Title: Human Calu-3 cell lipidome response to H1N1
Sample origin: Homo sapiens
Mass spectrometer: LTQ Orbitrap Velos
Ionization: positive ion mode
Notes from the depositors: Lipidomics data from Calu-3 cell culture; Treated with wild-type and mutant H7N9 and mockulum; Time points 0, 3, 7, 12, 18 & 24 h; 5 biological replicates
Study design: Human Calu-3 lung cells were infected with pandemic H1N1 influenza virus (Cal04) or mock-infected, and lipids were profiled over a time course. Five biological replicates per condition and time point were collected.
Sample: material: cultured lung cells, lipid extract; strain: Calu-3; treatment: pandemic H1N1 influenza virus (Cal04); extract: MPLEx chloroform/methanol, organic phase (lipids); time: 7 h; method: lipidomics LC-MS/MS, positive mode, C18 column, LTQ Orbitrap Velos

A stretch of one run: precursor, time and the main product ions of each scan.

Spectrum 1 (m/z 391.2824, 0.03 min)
m/z:
71.0153 112.9993 148.9150 166.9589 260.9746 279.0931
height:
6.6 30.1 79.6 18.5 29.3 100.0

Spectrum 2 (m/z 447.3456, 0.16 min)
m/z:
85.0261 141.0335 149.0360 289.0938 307.1440 387.0194 405.8922 428.9502 429.8320 431.1384
height:
11.2 50.1 5.2 100.0 26.6 4.8 7.2 17.8 12.4 34.7

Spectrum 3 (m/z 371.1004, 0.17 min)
m/z:
128.9515 146.9918 241.0844 259.0861 355.0325
height:
6.8 6.3 10.7 36.3 100.0

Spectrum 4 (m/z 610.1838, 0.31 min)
m/z:
149.0446 221.0838 239.0942 281.0508 285.0088 299.0609 355.0693 400.9843 415.0351 418.9937
height:
16.5 28.1 10.7 14.3 26.6 18.2 100.0 12.0 10.8 7.7

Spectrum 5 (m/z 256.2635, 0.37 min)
m/z:
196.1214 196.9914 200.1721 214.0141 214.9427 215.9242 220.0868 221.1200 238.2255 239.1572
height:
9.4 8.2 7.8 13.8 9.4 87.2 10.5 15.1 100.0 52.6

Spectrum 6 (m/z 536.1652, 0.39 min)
m/z:
149.0446 167.0553 221.0840 223.0635 281.0506 299.0611 341.0172 344.9760 359.0289 415.0360
height:
67.3 12.5 10.6 13.6 93.4 100.0 10.5 23.1 19.1 58.7

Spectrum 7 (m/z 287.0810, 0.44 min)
m/z:
177.0463 245.9713 269.1798 270.1661
height:
100.0 5.4 14.4 6.7

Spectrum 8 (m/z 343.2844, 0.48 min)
m/z:
118.9554 143.0702 231.0813 240.2360 243.0589 299.0612 301.9184 302.7949 324.9745 326.2040
height:
29.9 12.3 100.0 23.2 46.0 22.0 24.7 11.3 30.7 18.1

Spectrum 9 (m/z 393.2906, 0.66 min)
m/z:
113.1219 149.0242 150.0194 150.9240 263.1269 280.3000 281.1987 375.0355 375.8794 384.2216
height:
29.0 83.9 39.5 36.9 26.4 54.4 100.0 81.7 33.9 21.3

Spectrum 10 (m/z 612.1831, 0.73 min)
m/z:
280.9322 283.0243 355.0486 356.0179 356.9968 373.0738 551.8484 579.1228 593.7599 594.8602
height:
11.1 9.0 56.4 39.7 100.0 7.3 6.7 14.3 14.4 19.8

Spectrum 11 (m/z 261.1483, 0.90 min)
m/z:
177.1146 201.0336 205.1418 216.8035 217.8310 218.8672 219.8015 225.0125 243.1617 244.1078
height:
6.8 6.7 11.2 100.0 55.2 6.9 37.7 9.1 70.8 21.0

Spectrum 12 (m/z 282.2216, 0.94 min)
m/z:
212.1989 219.2172 223.9346 226.2761 240.9636 246.3015 247.2959 264.1250 265.1231 265.7563
height:
15.1 20.1 10.4 22.5 17.7 28.8 60.4 78.1 100.0 14.2

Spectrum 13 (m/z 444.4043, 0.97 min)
m/z:
221.0538 384.1451 385.8766 395.7787 398.9265 399.8022 402.8957 408.8278 425.9837 427.0472
height:
12.5 11.3 11.8 16.3 14.0 23.2 27.2 20.1 53.6 100.0

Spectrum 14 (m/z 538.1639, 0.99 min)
m/z:
281.0434 281.9959 283.1219 496.8198 505.1404 519.8696 521.1196
height:
8.6 4.3 7.3 6.1 27.3 11.9 100.0

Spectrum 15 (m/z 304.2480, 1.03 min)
m/z:
113.0674 242.7885 244.0039 258.9975 260.1343 260.8584 262.0119 262.8889 285.8869 287.0926
height:
17.9 13.7 40.0 24.4 23.6 17.4 28.1 27.4 87.6 100.0

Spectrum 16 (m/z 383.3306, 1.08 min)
m/z:
247.2461 323.1117 324.1997 338.8524 340.8960 341.8399 342.8608 347.2737 365.0453 366.0836
height:
19.9 28.3 10.8 21.7 18.1 18.0 13.6 10.5 100.0 33.1

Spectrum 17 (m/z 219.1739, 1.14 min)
m/z:
89.0427 145.1280 149.1401 159.9863 177.1005 178.0692 191.1597 201.2066 202.1746
height:
4.9 43.1 12.6 7.2 10.8 100.0 6.2 47.4 8.9

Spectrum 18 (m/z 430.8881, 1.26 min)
m/z:
208.9008 210.9949 318.8991 320.9092 413.1246
height:
10.5 5.1 50.5 100.0 4.4

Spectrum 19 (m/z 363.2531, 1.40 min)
m/z:
99.1228 149.0133 247.0813 265.1525 344.9343 346.0447
height:
28.2 17.3 100.0 19.1 27.6 7.5

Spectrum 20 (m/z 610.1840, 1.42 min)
m/z:
149.0446 221.0840 239.0945 281.0503 285.0089 299.0612 355.0695 400.9835 415.0374 418.9949
height:
18.0 32.7 14.2 17.3 32.6 23.9 100.0 12.4 11.4 4.9

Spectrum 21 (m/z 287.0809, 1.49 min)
m/z:
177.0491 241.2580 242.9178 269.1624
height:
100.0 5.1 4.6 15.3

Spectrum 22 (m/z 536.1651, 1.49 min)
m/z:
149.0446 167.0552 221.0832 223.0636 281.0505 299.0611 341.0178 344.9758 359.0275 415.0356
height:
61.0 10.1 9.9 10.8 83.6 100.0 9.7 24.5 15.0 51.0

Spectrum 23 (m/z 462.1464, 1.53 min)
m/z:
417.8062 420.6620 443.8607 445.0775
height:
5.9 10.2 16.2 100.0

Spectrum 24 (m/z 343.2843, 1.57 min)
m/z:
118.9696 231.1465 240.2143 243.0642 269.1946 298.9808 301.8169 302.9221 325.0435 325.9532
height:
31.4 100.0 28.2 52.5 11.8 24.9 20.7 12.3 48.9 29.2

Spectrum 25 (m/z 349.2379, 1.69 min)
m/z:
149.0285 233.0909 247.0967 265.0481 291.1384 307.8698 308.8812 331.1978 332.0529 332.8961
height:
49.2 99.1 100.0 18.2 16.8 32.9 18.7 90.0 25.8 26.0

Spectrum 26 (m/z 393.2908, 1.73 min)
m/z:
148.9819 150.0065 151.0032 262.2018 279.2150 280.1919 281.1555 351.7319 374.9179 375.8186
height:
47.6 52.0 32.0 24.9 24.9 36.9 100.0 40.4 89.7 74.8

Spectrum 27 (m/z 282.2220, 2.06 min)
m/z:
155.0480 156.1840 173.0184 212.2504 226.2628 236.9591 240.9681 247.2603 265.2166 266.2720
height:
7.2 5.4 7.0 9.4 12.5 11.9 19.3 56.7 100.0 6.8

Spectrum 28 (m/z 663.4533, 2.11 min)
m/z:
371.7000 395.9127 439.2014 472.1616 495.2642 510.9835 551.3281 569.3839 633.5812 634.0147
height:
6.1 6.4 17.5 6.4 100.0 7.5 49.6 6.3 6.4 6.3

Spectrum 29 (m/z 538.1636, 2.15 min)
m/z:
281.0407 283.0433 496.7636 505.1773 519.9571 521.0944
height:
9.0 7.4 7.1 26.7 11.3 100.0

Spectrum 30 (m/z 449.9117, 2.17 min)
m/z:
142.1462 303.1596 365.0436 369.9509 391.8203 406.1099 408.8773 431.8172 432.9514 433.8784
height:
11.0 11.7 12.2 15.4 17.9 12.7 47.2 100.0 88.1 9.7

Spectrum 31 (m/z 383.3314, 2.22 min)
m/z:
322.0955 323.0550 323.9372 339.2478 339.9255 341.0922 341.9858 365.1634 366.0185 383.3328
height:
10.2 9.7 10.3 12.7 9.3 9.2 17.0 64.8 39.9 100.0

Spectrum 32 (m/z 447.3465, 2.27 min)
m/z:
85.0843 141.0726 149.0622 289.1359 301.0272 307.2569 383.9001 406.7701 428.8694 431.0190
height:
12.1 68.7 6.6 100.0 4.4 46.2 4.4 4.4 10.9 55.2

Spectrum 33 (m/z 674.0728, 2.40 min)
m/z:
162.9925 219.9771 222.9353 249.0163 277.0115 279.0271 305.9727 322.9857 323.0188 369.0048
height:
11.8 11.5 20.6 12.6 100.0 17.2 12.0 10.8 93.3 26.9

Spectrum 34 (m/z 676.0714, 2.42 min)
m/z:
164.9906 224.9333 251.0147 277.0113 279.0094 281.0252 323.0182 324.9862 325.0171 371.0020
height:
12.2 21.4 12.4 26.2 100.0 17.3 23.6 13.7 91.3 27.9

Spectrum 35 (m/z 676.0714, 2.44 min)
m/z:
324.9634 325.9684 368.9695 370.0119 370.9498 371.9492 547.0090
height:
10.9 5.4 14.1 5.7 100.0 4.2 4.1

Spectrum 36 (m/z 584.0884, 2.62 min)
m/z:
487.9659 507.0308 552.0397 555.3499 565.2393 566.3041 567.1938 574.6581 576.1458 577.6502
height:
18.4 14.4 14.4 15.2 100.0 61.1 17.8 25.1 16.8 37.1

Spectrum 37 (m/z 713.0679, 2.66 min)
m/z:
392.9405 444.0528 445.1321 445.9701 447.7987 498.9993 500.7974 553.8942 694.4449 695.2910
height:
42.6 63.1 37.8 100.0 52.1 79.9 44.8 34.8 45.1 71.9

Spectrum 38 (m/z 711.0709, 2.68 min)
m/z:
442.0370 444.0621 446.0899 498.3599 654.3622 655.2725 692.4042 693.4818 694.5325 702.5717
height:
15.5 42.3 21.5 14.2 16.0 31.1 20.7 100.0 31.8 14.7

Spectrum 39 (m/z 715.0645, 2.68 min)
m/z:
445.6860 505.3438 553.1368 655.3247 669.4871 670.4792 693.7972 696.3126 697.2719 705.7056
height:
24.0 18.2 17.5 19.1 33.0 61.5 18.2 39.8 100.0 26.3

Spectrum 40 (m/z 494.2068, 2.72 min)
m/z:
165.9472 193.1945 227.7707 337.0202 372.9687 393.0852 449.1479
height:
6.3 6.1 6.5 11.6 6.1 100.0 60.6

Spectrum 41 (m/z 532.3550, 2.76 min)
m/z:
375.1720 431.2344 487.2967 532.3555
height:
100.0 84.8 29.7 5.8

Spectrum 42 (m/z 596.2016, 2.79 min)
m/z:
147.9291 449.2052 471.1812 481.2859 533.3258 550.2612 551.2354 577.4171 578.3787 579.2764
height:
100.0 22.9 17.2 17.0 14.0 13.5 36.5 28.8 42.4 11.6

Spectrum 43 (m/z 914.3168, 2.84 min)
m/z:
561.0396 868.7695 877.9084 880.3767 882.8254 884.7070 889.0367 895.5963 896.5238 897.1755
height:
57.7 36.7 50.6 69.3 49.7 75.7 67.1 100.0 52.6 40.1

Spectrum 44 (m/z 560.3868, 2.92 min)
m/z:
341.1553 435.4447 497.2754 510.1473 515.1823 518.5465 525.3898 542.3142 543.3712 551.7419
height:
12.9 68.7 59.0 18.8 65.2 12.3 12.9 58.0 100.0 48.8

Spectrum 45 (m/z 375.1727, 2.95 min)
m/z:
263.0463 270.2423 319.1089 375.1706
height:
66.1 7.3 100.0 37.3

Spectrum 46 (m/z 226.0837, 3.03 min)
m/z:
94.0284 165.2154 191.1891 199.0451 208.1014 209.1231
height:
6.2 4.6 8.0 4.8 100.0 9.8

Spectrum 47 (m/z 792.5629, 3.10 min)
m/z:
493.5125 607.8261 659.3925 661.6957 679.6198 727.7091 774.5759 775.5422 783.7231 792.5747
height:
82.5 23.9 16.2 25.7 14.8 16.9 100.0 19.2 21.0 99.1

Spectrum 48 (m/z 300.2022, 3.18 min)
m/z:
134.0187 135.0027 136.0060 166.0470 217.0820 218.0853 218.1194 239.9745 256.0063 268.0606
height:
14.6 100.0 71.9 6.4 7.0 21.7 8.7 7.3 8.3 6.8

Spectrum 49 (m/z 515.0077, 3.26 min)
m/z:
104.9922 186.9949 268.9980
height:
35.3 100.0 52.5

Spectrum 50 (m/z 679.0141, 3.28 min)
m/z:
104.9921 186.9949 268.9979
height:
11.6 41.4 100.0

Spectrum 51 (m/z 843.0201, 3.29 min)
m/z:
515.0869 677.7882 679.0066 761.0906
height:
19.2 5.0 100.0 40.7

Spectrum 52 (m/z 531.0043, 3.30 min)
m/z:
104.9922 120.9662 144.9846 186.9948 202.9689 226.9875 268.9981 284.9716
height:
15.0 11.3 16.4 35.5 32.3 100.0 29.3 12.1

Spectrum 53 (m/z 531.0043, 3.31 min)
m/z:
366.9348 433.0130 448.9750 472.9727 487.0045
height:
6.9 4.1 37.4 19.3 100.0

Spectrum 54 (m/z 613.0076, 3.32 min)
m/z:
355.0308 448.9121 484.2315 514.9787 530.9387 555.0159 568.9591
height:
4.6 26.9 14.0 10.2 55.8 24.8 100.0

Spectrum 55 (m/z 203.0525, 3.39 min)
m/z:
115.9456 143.0430 143.9985 150.0428 157.0636 159.0962 160.9781 161.8566 171.0193 185.0778
height:
46.6 96.7 68.2 23.8 38.7 29.0 43.8 32.8 25.1 100.0

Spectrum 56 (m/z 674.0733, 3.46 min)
m/z:
162.9927 219.9776 222.9356 249.0166 277.0120 279.0277 305.9731 322.9860 323.0193 369.0053
height:
12.5 12.0 22.2 12.5 100.0 15.7 12.0 11.7 90.5 27.8

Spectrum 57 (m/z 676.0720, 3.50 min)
m/z:
224.9335 251.0151 277.0117 279.0096 281.0256 307.9705 323.0188 324.9864 325.0174 371.0029
height:
23.6 12.7 26.1 100.0 16.8 12.1 25.1 13.0 89.6 28.3

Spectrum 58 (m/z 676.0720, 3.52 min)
m/z:
324.9648 325.9613 368.9911 370.9754 547.0282
height:
12.3 4.7 11.5 100.0 4.4

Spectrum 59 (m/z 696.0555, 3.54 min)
m/z:
125.0684 230.9621 244.9174 257.0193 257.9669 267.0405 269.0189 284.0668 345.9883 390.9865
height:
11.7 17.7 100.0 21.3 28.5 12.2 11.8 16.9 12.3 62.0

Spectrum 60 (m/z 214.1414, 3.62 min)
m/z:
95.1068 144.1494 156.1642 158.0669 168.1977 172.1706 182.1398 186.1793 196.1428 197.2258
height:
10.7 25.2 16.5 100.0 9.3 9.1 10.8 12.1 95.9 34.6

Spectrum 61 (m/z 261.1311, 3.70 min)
m/z:
176.0596 179.1733 201.1208 202.2336 215.0064 217.0703 219.1853 228.9833 243.1122 244.1212
height:
24.1 10.7 13.0 12.4 10.2 13.4 13.7 10.3 100.0 23.0

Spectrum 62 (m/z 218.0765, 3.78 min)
m/z:
128.9537 129.0912 145.0757 156.0730 171.9933 172.1334 173.9970
height:
56.7 37.1 75.2 51.3 59.7 100.0 26.5

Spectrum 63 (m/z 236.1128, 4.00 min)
m/z:
128.9535 129.9567 138.1276 159.0649
height:
10.7 10.1 100.0 72.7

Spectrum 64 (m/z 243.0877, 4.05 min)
m/z:
135.1087 160.9979 169.1736 171.0995 197.1328 199.0652 207.1577 211.1268 225.1146 226.2827
height:
13.3 20.6 14.6 13.1 18.9 14.6 15.6 34.6 100.0 34.8

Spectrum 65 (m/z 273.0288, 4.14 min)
m/z:
147.1144 161.0479 179.0240 189.0281 191.0016 201.0938 241.0684 245.1520 255.2030 256.2399
height:
10.3 100.0 20.3 13.0 21.1 10.0 16.4 11.8 54.2 15.7

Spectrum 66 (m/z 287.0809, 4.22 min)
m/z:
177.0043 226.9767 242.9293 255.0990 259.1340 269.0834
height:
100.0 12.8 9.7 4.4 5.7 34.7

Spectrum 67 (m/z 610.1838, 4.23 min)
m/z:
128.9533 149.0447 221.0838 239.0939 281.0505 285.0091 299.0609 355.0694 400.9829 415.0334
height:
9.7 14.0 28.4 12.0 14.5 24.4 16.7 100.0 12.3 7.2

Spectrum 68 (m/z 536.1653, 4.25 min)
m/z:
128.9533 149.0446 167.0551 221.0839 281.0505 299.0611 341.0179 344.9760 359.0282 415.0360
height:
25.6 77.6 15.2 16.7 88.9 100.0 10.7 33.2 16.1 20.7

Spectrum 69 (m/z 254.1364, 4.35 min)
m/z:
128.9741 184.0901 194.0561 197.0472 208.2204 212.2666 219.2594 222.2113 236.2159 237.1743
height:
22.1 12.5 19.9 10.2 18.1 9.6 31.1 29.8 100.0 64.9

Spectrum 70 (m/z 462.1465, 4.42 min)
m/z:
376.7764 377.3870 399.7820 402.0502 417.8201 443.9819 445.0778
height:
20.8 4.8 8.0 4.6 8.5 26.8 100.0

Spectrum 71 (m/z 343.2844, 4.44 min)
m/z:
199.2050 201.0394 203.0139 231.1725 240.1478 243.0206 283.2106 298.8601 325.1483 326.0409
height:
10.4 100.0 32.3 87.8 39.5 32.7 11.2 24.6 76.8 24.1

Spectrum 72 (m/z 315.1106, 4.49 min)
m/z:
117.0909 193.0591 207.2573 213.2729 241.2652 252.9283 255.3010 271.0737 283.1708 297.0974
height:
33.3 14.0 12.2 14.9 21.2 28.9 11.0 11.5 26.5 100.0

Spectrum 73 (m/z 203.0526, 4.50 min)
m/z:
116.0529 128.9533 142.1590 150.0400 161.9673 203.0518
height:
2.4 9.7 2.4 3.1 3.4 100.0

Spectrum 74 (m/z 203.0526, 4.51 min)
m/z:
116.0593 129.0567 131.0741 143.0601 144.1414 147.1255 150.1207 156.9905 185.1074 186.0575
height:
30.4 27.8 28.1 35.5 31.6 29.9 33.5 57.6 62.7 100.0

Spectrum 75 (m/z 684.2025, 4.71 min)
m/z:
128.9532 149.0445 221.0840 225.0423 239.0954 299.0603 341.0165 355.0696 359.0275 429.0867
height:
20.1 41.1 41.6 31.8 16.9 19.6 88.9 78.8 100.0 48.4

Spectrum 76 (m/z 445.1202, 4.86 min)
m/z:
326.9449 359.9956 363.0527 382.9268 384.9506 386.8348 400.8785 426.9869 428.1305 429.0721
height:
5.6 9.2 12.2 7.6 16.1 13.4 10.0 40.6 18.1 100.0

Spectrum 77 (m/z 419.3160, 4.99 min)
m/z:
127.0687 149.0878 275.1223 293.2202 297.2804 358.8460 359.9562 361.1483 401.1270 402.0963
height:
58.7 12.4 100.0 42.0 7.2 7.3 8.7 5.2 22.1 9.5

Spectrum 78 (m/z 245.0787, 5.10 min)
m/z:
103.8900 128.9533 131.9716 161.1322 166.1384 184.8884 208.9239 219.0563 226.2409 245.0782
height:
2.7 25.2 2.8 3.2 2.6 15.2 2.6 3.7 2.5 100.0

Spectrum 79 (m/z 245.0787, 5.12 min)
m/z:
160.0294 161.1495 163.1882 171.1032 184.9456 187.0856 201.0266 213.0464 216.9768 226.9844
height:
17.1 19.1 15.2 20.9 23.3 23.5 16.6 19.9 23.8 100.0

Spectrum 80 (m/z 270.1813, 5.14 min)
m/z:
188.0228 200.0241 252.0748 253.0513
height:
47.9 100.0 12.1 14.1

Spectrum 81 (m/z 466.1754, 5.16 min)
m/z:
380.6861 403.4063 404.2163 407.9448 410.1252 422.0125 430.1139 447.7541 448.9926
height:
5.5 5.5 4.4 7.7 5.0 9.3 4.3 16.0 100.0

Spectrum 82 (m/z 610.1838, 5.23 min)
m/z:
149.0448 221.0838 239.0944 281.0506 285.0090 299.0611 355.0694 400.9832 415.0364 418.9943
height:
16.2 27.9 10.6 14.8 26.3 19.3 100.0 11.3 10.2 6.8

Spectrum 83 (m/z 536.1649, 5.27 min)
m/z:
149.0444 167.0546 221.0836 223.0636 281.0504 299.0609 341.0175 344.9756 359.0276 415.0353
height:
63.8 9.7 15.7 10.4 93.2 100.0 14.0 23.0 17.0 49.3

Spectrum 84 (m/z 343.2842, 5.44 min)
m/z:
118.9942 231.0710 240.1104 243.0884 266.8166 269.0323 298.9931 301.9402 325.0082 326.1284
height:
21.5 95.8 46.0 75.9 13.9 13.5 22.0 12.5 100.0 22.5

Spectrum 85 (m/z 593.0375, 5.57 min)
m/z:
128.9538 184.0723 306.8439 357.8672 374.8711 493.1117 494.9993 563.0257 564.0311 593.0360
height:
12.1 8.6 9.5 14.3 18.3 20.1 9.3 75.0 12.6 100.0

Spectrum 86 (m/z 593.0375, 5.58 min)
m/z:
472.1595 509.0261 516.8721 532.8833 552.1100 563.0328 564.0419 574.6810 575.3132 576.0027
height:
5.4 6.2 6.6 7.3 5.2 100.0 32.4 11.7 11.4 6.1

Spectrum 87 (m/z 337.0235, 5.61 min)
m/z:
174.9933 219.0665 239.2083 259.1373 277.1885 279.1265 281.0806 301.2638 319.2301 320.1737
height:
8.1 22.1 12.7 8.5 18.0 7.8 19.9 12.1 100.0 17.7

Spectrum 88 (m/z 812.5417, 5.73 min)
m/z:
207.9987 603.6943 605.6570 627.6473 714.6156 725.6117 777.9475 791.0376 794.2292 795.6661
height:
47.7 7.6 100.0 64.6 48.7 74.1 11.2 9.8 17.9 11.9

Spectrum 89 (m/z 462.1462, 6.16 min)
m/z:
315.2805 376.9036 385.9838 401.9627 404.1234 418.0045 418.8069 443.8469 445.1243 452.8507
height:
5.8 8.2 4.2 6.6 5.9 6.9 5.1 24.6 100.0 4.2

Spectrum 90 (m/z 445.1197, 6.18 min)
m/z:
305.1233 325.3246 359.9635 362.9862 385.1061 386.8815 400.9695 426.9877 428.1299 429.0858
height:
9.5 7.4 7.1 11.2 12.8 9.8 8.6 44.6 12.2 100.0

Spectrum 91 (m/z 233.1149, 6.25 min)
m/z:
129.1295 175.1788 177.1183 189.1061 191.1391 205.1418 215.0833
height:
6.1 7.4 7.6 6.2 5.1 16.5 100.0

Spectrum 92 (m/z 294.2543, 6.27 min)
m/z:
142.1763 154.0980 195.0811 212.1781 224.0903 276.0541 277.1862
height:
5.8 20.3 14.5 4.4 100.0 19.7 14.7

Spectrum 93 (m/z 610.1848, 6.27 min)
m/z:
149.0446 221.0838 239.0944 281.0502 285.0090 299.0608 355.0693 400.9849 415.0342 418.9951
height:
16.0 29.0 12.1 14.0 28.6 18.8 100.0 10.4 6.8 6.4

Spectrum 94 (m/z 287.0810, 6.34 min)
m/z:
159.0990 177.0063 225.1077 227.1966 269.1251 270.0311
height:
5.5 100.0 5.7 4.9 35.4 8.7

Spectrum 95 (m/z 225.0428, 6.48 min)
m/z:
109.0276 137.1228 165.1601 169.1246 179.1783 181.1367 189.1781 207.1241 208.0323 208.9809
height:
8.5 5.3 9.2 6.3 17.2 5.7 18.6 86.5 11.1 100.0

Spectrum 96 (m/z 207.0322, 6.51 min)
m/z:
129.0878 133.0911 137.0696 147.1810 151.0294 165.1950 179.1603 189.0961 190.0154 193.0771
height:
8.3 4.9 10.5 16.8 5.5 26.4 13.0 100.0 5.3 16.0

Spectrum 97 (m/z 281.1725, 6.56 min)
m/z:
105.0300 182.1199 197.1802 207.1184 221.1145 235.1807 245.1362 249.2827 263.2402 264.0377
height:
18.8 17.1 7.0 8.6 10.9 14.7 27.4 10.5 100.0 9.4

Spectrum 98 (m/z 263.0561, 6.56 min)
m/z:
104.9923 105.0334 128.9535 159.0059 220.9746 231.0567 234.0745 245.0953 245.2263 249.0667
height:
100.0 83.9 40.9 81.1 50.6 31.7 43.1 46.6 33.1 52.6

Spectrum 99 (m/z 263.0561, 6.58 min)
m/z:
147.1109 149.1617 203.0552 207.0692 217.1419 219.0546 221.0345 235.2198 245.1839 246.0986
height:
9.6 8.5 8.7 6.6 14.2 12.4 17.0 15.9 100.0 12.6

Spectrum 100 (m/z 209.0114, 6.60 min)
m/z:
131.0803 135.1766 149.1935 151.1770 153.1447 163.1485 167.1892 181.2322 191.1330 193.1085
height:
14.4 10.0 22.3 14.6 7.5 16.3 15.8 10.7 100.0 37.7
